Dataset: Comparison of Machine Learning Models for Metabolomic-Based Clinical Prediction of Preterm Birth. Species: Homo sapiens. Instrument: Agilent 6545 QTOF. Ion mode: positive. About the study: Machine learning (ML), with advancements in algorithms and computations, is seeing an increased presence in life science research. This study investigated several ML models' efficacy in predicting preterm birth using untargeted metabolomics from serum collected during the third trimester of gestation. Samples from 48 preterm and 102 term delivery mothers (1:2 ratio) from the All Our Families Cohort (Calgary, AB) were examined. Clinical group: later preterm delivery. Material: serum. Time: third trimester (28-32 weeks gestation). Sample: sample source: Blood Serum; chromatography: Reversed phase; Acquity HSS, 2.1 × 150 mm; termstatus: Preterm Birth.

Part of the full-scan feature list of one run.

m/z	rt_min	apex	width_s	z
112.018	11.65	3.4e2	7	-
511.333	11.66	5.7e2	15	2
297.203	11.66	3.4e2	3	-
311.218	11.70	4.3e2	5	-
412.319	11.70	3.9e2	28	-
376.316	11.70	2.9e2	2	-
70.494	11.75	2.8e2	3	-
315.229	11.76	3.9e2	3	-
78.999	11.76	3.5e2	8	-
126.967	11.76	3.0e2	2	-
297.239	11.77	1.5e3	4	-
284.909	11.77	2.7e2	9	-
341.265	11.77	7.3e2	4	-
332.278	11.78	4.5e2	5	-
489.320	11.78	4.3e2	9	-
199.169	11.78	4.6e2	3	-
111.117	11.79	3.5e2	3	-
269.207	11.79	3.8e2	21	-
112.018	11.81	4.0e2	4	-
313.234	11.83	4.3e2	4	-
359.150	11.83	4.1e2	3	-
312.258	11.88	3.2e2	5	-
126.966	11.91	3.3e2	14	-
138.979	11.91	3.1e2	5	-
243.941	11.91	3.6e2	8	-
279.230	11.91	3.5e2	2	-
512.502	11.91	3.0e2	3	-
337.146	11.92	4.0e2	2	-
335.150	11.93	1.1e3	4	-
105.953	11.93	1.0e3	91	-
243.885	11.93	3.8e2	3	-
466.533	11.94	1.2e3	6	1
522.594	11.95	3.0e2	4	-
78.999	11.97	2.8e2	2	-
85.941	11.98	3.0e2	10	-
355.281	11.99	1.1e3	8	-
378.356	12.00	3.5e2	4	-
160.949	12.00	2.7e2	3	-
274.273	12.01	2.8e2	3	-
489.353	12.03	5.5e2	3	-
509.380	12.03	3.9e2	2	-
100.076	12.03	3.3e2	4	-
460.362	12.03	9.8e2	3	-
285.135	12.03	3.1e2	3	-
459.268	12.04	8.8e2	2	-
140.068	12.04	8.5e2	6	-
326.162	12.04	6.9e2	3	-
90.976	12.04	6.7e2	5	-
273.179	12.04	3.8e2	2	-
371.181	12.04	3.7e2	2	-
492.548	12.04	3.6e2	10	-
328.156	12.05	2.9e2	1	-
485.111	12.06	5.6e2	3	-
243.941	12.07	4.3e2	12	-
461.271	12.07	3.2e2	2	-
203.971	12.11	3.4e2	24	-
247.167	12.11	2.7e2	2	-
145.985	12.12	4.6e2	84	-
100.076	12.13	3.6e2	3	-
536.575	12.14	3.3e2	8	-
162.907	12.14	3.2e2	11	-
118.123	12.14	9.6e2	125	-
269.208	12.16	4.0e2	23	-
117.959	12.18	3.1e2	5	-
111.020	12.18	7.4e2	53	-
124.087	12.20	1.4e3	120	-
247.166	12.20	3.5e2	6	-
329.246	12.20	1.1e3	4	-
373.210	12.20	7.3e2	5	-
441.201	12.20	6.7e2	4	-
138.980	12.21	3.4e2	5	-
333.276	12.21	3.2e2	3	-
78.999	12.22	2.9e2	5	-
314.268	12.23	6.4e2	4	-
379.138	12.24	4.0e2	2	-
311.150	12.25	1.4e3	4	-
313.147	12.25	4.7e2	4	-
461.272	12.26	4.3e2	16	-
128.963	12.26	2.8e2	3	-
523.598	12.28	2.9e2	3	-
116.952	12.29	3.4e2	4	-
564.604	12.30	2.7e2	4	-
128.963	12.31	3.2e2	3	-
521.583	12.32	3.7e2	7	-
117.960	12.33	3.8e2	12	-
286.905	12.33	2.8e2	1	-
123.092	12.34	1.4e3	80	-
520.580	12.34	8.7e2	12	-
274.273	12.35	4.1e2	15	-
417.198	12.35	5.0e2	3	-
431.148	12.35	4.4e2	3	-
162.906	12.35	2.9e2	5	-
429.153	12.36	9.5e2	3	-
349.210	12.36	9.1e2	3	-
365.160	12.36	6.1e2	3	-
508.580	12.37	8.6e2	9	-
687.387	12.37	3.2e2	2	-
535.396	12.37	3.1e2	4	-
141.983	12.38	5.4e2	16	-
540.533	12.38	3.3e2	5	-
140.995	12.39	1.3e3	15	-
101.964	12.39	6.0e2	16	-
85.941	12.40	7.6e2	17	-
142.991	12.40	5.4e2	14	-
383.199	12.40	3.3e2	3	-
114.956	12.40	7.3e2	17	-
381.203	12.40	6.4e2	5	-
188.978	12.40	3.9e2	11	-
116.952	12.40	3.3e2	6	-
576.330	12.41	6.5e2	4	-
282.278	12.41	4.6e2	5	-
245.879	12.41	5.0e2	13	-
115.964	12.42	9.0e2	20	-
100.956	12.42	1.3e3	18	-
126.967	12.42	7.8e2	17	-
145.955	12.44	1.3e3	16	-
139.987	12.44	1.2e3	15	-
430.912	12.44	3.2e2	5	-
99.969	12.44	1.7e3	15	-
637.303	12.44	6.2e2	3	-
87.936	12.44	3.5e2	4	-
128.963	12.44	3.5e2	6	-
284.910	12.45	8.6e2	6	-
185.988	12.45	3.6e2	16	-
84.946	12.45	4.4e2	16	-
569.569	12.46	4.8e2	5	-
568.565	12.47	7.6e2	9	-
405.153	12.47	1.5e3	6	1
525.316	12.47	5.9e2	2	-
274.273	12.47	4.1e2	7	-
559.394	12.47	3.8e2	4	-
473.140	12.47	3.7e2	3	-
727.273	12.48	1.5e3	2	1
140.068	12.48	1.4e3	4	-
513.352	12.48	3.8e2	3	-
90.976	12.49	8.2e2	5	-
463.338	12.49	7.0e2	5	-
353.265	12.49	5.3e2	3	-
707.376	12.49	4.8e2	2	-
325.210	12.49	4.4e2	3	-
343.221	12.49	3.0e2	2	-
535.396	12.49	1.3e3	3	1
393.198	12.49	5.5e2	2	-
557.378	12.49	5.2e2	4	-
441.296	12.49	3.4e2	5	-
341.159	12.50	8.5e2	6	-
489.353	12.50	5.9e2	6	-
561.410	12.50	3.3e2	2	-
485.321	12.50	3.1e2	2	-
303.152	12.50	2.9e2	2	-
438.195	12.50	3.5e2	4	-
281.247	12.51	5.0e2	4	-
531.362	12.51	4.3e2	3	-
112.018	12.51	2.7e2	2	-
509.379	12.51	1.3e3	3	1
487.338	12.52	4.2e2	6	-
524.602	12.53	8.0e2	8	-
383.199	12.54	4.0e2	3	-
381.203	12.54	8.4e2	4	-
141.983	12.55	4.3e2	15	-
461.272	12.55	2.9e2	4	-
116.951	12.57	2.7e2	4	-
388.211	12.57	3.2e2	4	-
91.008	12.58	3.7e2	5	-
142.991	12.58	4.7e2	18	-
185.989	12.58	3.4e2	13	-
548.611	12.59	7.9e2	15	-
84.945	12.59	3.5e2	7	-
284.910	12.60	8.8e2	24	-
245.879	12.60	5.2e2	24	-
243.884	12.61	1.2e3	21	-
535.395	12.61	5.2e2	4	-
350.211	12.63	9.9e2	3	-
549.614	12.63	3.0e2	5	-
247.167	12.65	2.9e2	4	-
286.906	12.65	3.8e2	16	-
537.614	12.65	3.2e2	7	-
376.317	12.66	3.4e2	2	-
561.410	12.66	3.2e2	2	-
405.307	12.66	2.8e2	3	-
269.208	12.67	3.9e2	43	-
412.319	12.67	5.2e2	173	-
536.611	12.68	6.4e2	13	-
337.104	12.68	3.9e2	5	-
84.945	12.71	3.6e2	5	-
460.268	12.73	1.4e3	6	1
388.210	12.73	5.2e2	7	-
296.294	12.75	3.1e2	3	-
84.945	12.77	2.9e2	2	-
438.195	12.79	2.9e2	2	-
311.928	12.81	2.7e2	5	-
145.985	12.82	3.8e2	14	-
502.386	12.83	3.0e2	2	-
201.976	12.84	3.3e2	5	-
101.964	12.87	3.1e2	5	-
469.387	12.89	8.3e2	4	-
521.418	12.90	5.1e2	6	-
559.130	12.93	5.7e2	3	-
388.210	12.93	3.8e2	6	-
582.206	12.94	6.4e2	2	-
514.445	12.94	3.9e2	5	-
584.486	12.94	4.5e2	2	-
605.375	12.95	4.0e2	2	-
543.399	12.95	3.0e2	3	-
583.393	12.96	1.3e3	3	1
437.192	12.96	1.3e3	6	-
513.351	12.96	1.0e3	3	1
396.222	12.96	6.8e2	8	-
591.385	12.96	4.1e2	5	-
537.411	12.97	1.2e3	3	1
559.394	12.97	7.5e2	3	-
541.385	12.97	5.3e2	3	-
493.325	12.97	4.6e2	3	-
535.333	12.97	3.8e2	2	-
537.350	12.97	3.5e2	2	-
607.390	12.97	1.6e3	3	1
586.502	12.97	8.0e2	4	-
659.375	12.97	4.9e2	2	-
107.966	12.98	1.5e3	29	-
449.140	12.98	7.0e2	4	-
489.353	12.98	6.7e2	4	-
401.135	12.98	4.4e2	2	-
675.377	12.98	4.2e2	3	-
396.905	12.98	4.0e2	19	-
515.369	12.98	6.9e2	4	-
140.068	12.99	1.3e3	5	-
294.938	12.99	5.7e2	28	-
517.128	12.99	4.2e2	2	-
517.383	12.99	3.0e2	2	-
397.215	12.99	1.3e3	8	-
441.296	12.99	4.5e2	7	-
464.892	12.99	3.6e2	9	-
422.180	12.99	3.0e2	5	-
539.366	12.99	2.7e2	2	-
379.915	13.01	5.3e2	28	-
362.925	13.01	3.2e2	7	-
398.217	13.02	3.3e2	6	-
354.193	13.03	4.4e2	7	-
274.273	13.03	3.6e2	5	-
313.166	13.03	3.3e2	6	-
447.902	13.04	4.4e2	67	-
366.137	13.04	3.1e2	2	-
111.020	13.04	3.1e2	4	-
514.445	13.05	4.1e2	9	-
429.403	13.06	5.4e2	5	-
145.985	13.06	3.1e2	6	-
284.909	13.07	3.5e2	6	-
243.883	13.07	5.3e2	4	-
260.931	13.07	4.8e2	64	-
91.504	13.07	3.5e2	4	-
85.941	13.07	3.2e2	2	-
460.268	13.08	1.1e3	6	1
388.210	13.08	4.8e2	6	-
118.086	13.08	3.4e2	3	-
145.955	13.08	8.3e2	4	-
126.967	13.08	3.8e2	5	-
243.941	13.10	1.7e3	37	-
489.352	13.10	2.9e2	2	-
407.331	13.11	5.3e2	9	-
513.351	13.11	6.8e2	3	-
328.918	13.11	3.9e2	21	-
140.068	13.12	1.3e3	4	-
535.396	13.12	6.3e2	4	-
311.928	13.12	5.0e2	39	-
438.195	13.12	3.2e2	2	-
90.976	13.13	9.4e2	4	-
607.390	13.13	5.6e2	2	-
441.296	13.13	4.2e2	5	-
585.409	13.13	1.6e3	3	1
118.085	13.13	2.7e2	2	-
339.181	13.14	1.3e3	6	-
586.502	13.14	5.0e2	3	-
175.954	13.14	4.0e2	19	-
341.177	13.15	4.8e2	7	-
407.169	13.15	6.4e2	6	-
425.358	13.15	3.4e2	4	-
461.271	13.15	3.2e2	6	-
274.273	13.16	3.7e2	5	-
157.083	13.17	4.6e2	20	-
523.598	13.18	2.7e2	5	-
441.297	13.19	3.1e2	2	-
101.071	13.19	2.8e2	2	-
277.920	13.25	3.2e2	3	-
494.564	13.29	3.1e2	11	-
269.208	13.30	4.3e2	64	-
101.071	13.30	3.8e2	7	-
175.954	13.30	2.9e2	7	-
366.138	13.35	3.3e2	21	-
563.427	13.40	4.6e2	4	-
523.599	13.40	3.3e2	4	-
116.951	13.42	3.6e2	6	-
117.959	13.42	3.1e2	4	-
464.893	13.44	3.3e2	9	-
409.234	13.47	3.8e2	4	-
203.971	13.52	4.1e2	6	-
157.083	13.52	3.6e2	40	-
396.905	13.52	3.0e2	13	-
128.963	13.53	4.4e2	22	-
118.086	13.60	2.8e2	4	-
116.972	13.62	2.9e2	3	-
323.884	13.66	2.9e2	7	-
125.972	13.66	2.8e2	2	-
523.598	13.68	3.4e2	2	-
57.934	13.68	3.0e2	2	-
102.954	13.68	2.7e2	3	-
366.138	13.69	3.4e2	9	-
147.952	13.70	2.8e2	3	-
464.893	13.71	2.9e2	4	-
311.928	13.73	3.2e2	3	-
117.959	13.73	3.8e2	19	-
160.949	13.74	2.9e2	7	-
70.991	13.76	3.7e2	4	-
379.916	13.77	3.6e2	2	-
113.947	13.82	2.8e2	3	-
388.210	13.87	4.5e2	9	-
379.915	13.88	2.9e2	5	-
125.972	13.88	3.3e2	10	-
113.947	13.88	3.3e2	4	-
105.953	13.90	1.1e3	93	-
70.991	13.91	3.7e2	15	-
366.138	13.92	3.6e2	12	-
102.954	13.92	3.2e2	3	-
379.915	13.94	3.4e2	7	-
323.883	13.95	3.3e2	5	-
430.912	13.96	4.7e2	111	-
365.135	13.97	1.4e3	113	-
90.935	13.97	2.7e2	6	-
633.148	13.98	9.3e2	3	1
447.902	14.03	3.2e2	11	-
379.915	14.07	3.2e2	3	-
341.197	14.08	4.5e2	4	-
617.473	14.08	3.5e2	4	-
102.954	14.08	3.1e2	7	-
519.400	14.09	5.1e2	4	-
145.985	14.09	4.6e2	93	-
450.210	14.09	4.4e2	4	-
427.244	14.09	3.3e2	2	-
260.931	14.09	2.8e2	8	-
388.210	14.09	5.6e2	11	-
382.224	14.09	5.1e2	4	-
311.927	14.09	2.8e2	6	-
461.271	14.10	3.5e2	5	-
494.564	14.13	5.5e2	82	-
337.104	14.13	5.2e2	91	-
64.016	14.15	3.5e2	7	-
366.138	14.16	3.9e2	14	-
238.906	14.16	3.1e2	5	-
157.083	14.19	3.2e2	7	-
379.915	14.19	3.0e2	7	-
91.008	14.19	2.9e2	3	-
269.208	14.20	4.6e2	31	-
112.018	14.21	3.1e2	9	-
418.328	14.21	4.3e2	4	-
285.911	14.22	4.1e2	18	-
260.932	14.24	3.1e2	4	-
238.906	14.26	3.4e2	5	-
102.954	14.27	3.8e2	10	-
86.941	14.27	3.2e2	8	-
391.870	14.28	3.3e2	3	-
144.962	14.29	2.9e2	4	-
101.071	14.32	3.7e2	17	-
260.932	14.32	2.9e2	4	-
157.083	14.33	3.1e2	6	-
238.906	14.38	2.8e2	4	-
413.265	14.39	7.5e2	5	-
436.341	14.39	3.8e2	3	-
86.941	14.45	3.3e2	4	-
379.915	14.46	2.9e2	3	-
393.296	14.46	1.3e3	5	1
306.894	14.46	4.7e2	67	-
366.138	14.46	3.6e2	5	-
416.372	14.46	3.4e2	3	-
523.599	14.50	5.0e2	66	-
323.884	14.51	3.9e2	29	-
585.269	14.56	1.0e3	6	1
100.112	14.57	3.2e2	5	-
101.071	14.62	3.5e2	7	-
388.210	14.65	6.6e2	11	-
127.971	14.68	4.0e2	13	-
144.962	14.68	5.1e2	13	-
118.086	14.69	5.0e2	13	-
84.946	14.69	1.5e3	15	-
619.489	14.69	2.8e2	4	-
116.972	14.71	5.9e2	15	-
302.896	14.72	3.4e2	6	-
141.983	14.72	1.6e3	17	-
187.983	14.72	8.1e2	15	-
99.513	14.72	5.0e2	4	-
188.978	14.73	1.0e3	18	-
71.990	14.73	8.3e2	9	-
165.991	14.73	4.9e2	9	-
59.930	14.73	4.1e2	15	-
190.978	14.73	3.5e2	8	-
296.294	14.73	3.3e2	6	-
133.930	14.74	3.3e2	3	-
111.020	14.74	1.5e3	13	-
128.963	14.74	1.2e3	15	-
117.959	14.74	1.2e3	14	-
92.006	14.74	1.1e3	10	-
78.999	14.75	1.3e3	8	-
